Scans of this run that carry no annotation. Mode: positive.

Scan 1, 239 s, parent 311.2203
strong (>30%): 311.2200
medium (5-30%): 81.0703 83.0858 95.0857 107.0859 121.1017 133.1019 135.1172 147.1174 275.2009

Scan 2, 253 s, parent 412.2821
strong (>30%): 412.2824
medium (5-30%): 91.8876 93.0701 95.0856 118.0865 145.1016
weak (<5%): 79.0545 135.1175 159.1174 359.2207

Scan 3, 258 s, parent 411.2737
strong (>30%): 411.2727
medium (5-30%): 95.0857
weak (<5%): 67.0547 81.0702 93.0701 107.0858 147.0455 169.1162 186.8666 351.2511

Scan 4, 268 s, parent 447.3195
strong (>30%): 447.3205
medium (5-30%): 81.0703 95.0858 121.1018 145.1017 153.1006 269.1908 271.2079 289.2184
weak (<5%): 109.1017

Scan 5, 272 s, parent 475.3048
strong (>30%): 475.3048
medium (5-30%): 91.8880 95.0859 107.0860 109.1018 133.1018 149.0971 188.0714 289.1562 435.2502

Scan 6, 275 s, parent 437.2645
strong (>30%): 437.2644
medium (5-30%): 109.1014 149.0966 327.2686
weak (<5%): 81.0702 91.8885 145.1018 180.1025 254.8993 309.2582

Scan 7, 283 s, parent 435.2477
strong (>30%): 435.2498
medium (5-30%): 333.2409
weak (<5%): 81.0705 95.0857 149.1333 182.0499 186.9130 254.8998 334.2446 383.2996

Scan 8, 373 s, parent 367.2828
strong (>30%): 367.2828
medium (5-30%): 95.0856
weak (<5%): 57.0704 59.9208 86.0968 91.8889 154.9993 181.9349 294.7899 331.8813

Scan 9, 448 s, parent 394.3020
strong (>30%): 394.3020
medium (5-30%): 149.0239 150.0271
weak (<5%): 54.9078 57.0705 71.0859 109.9998 133.0020 251.1104 281.1729

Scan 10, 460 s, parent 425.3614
strong (>30%): 425.3613
medium (5-30%): 165.0919
weak (<5%): 81.0703 90.9770 109.1017 149.8288 164.0837 166.0953 227.2559 340.3676

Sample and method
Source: Homo sapiens
Acquired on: Q Exactive
Treatment: omnivore diet
Material: feces
Extract: methanol-water (1:1)
Method: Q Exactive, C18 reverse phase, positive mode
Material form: aqueous
Title: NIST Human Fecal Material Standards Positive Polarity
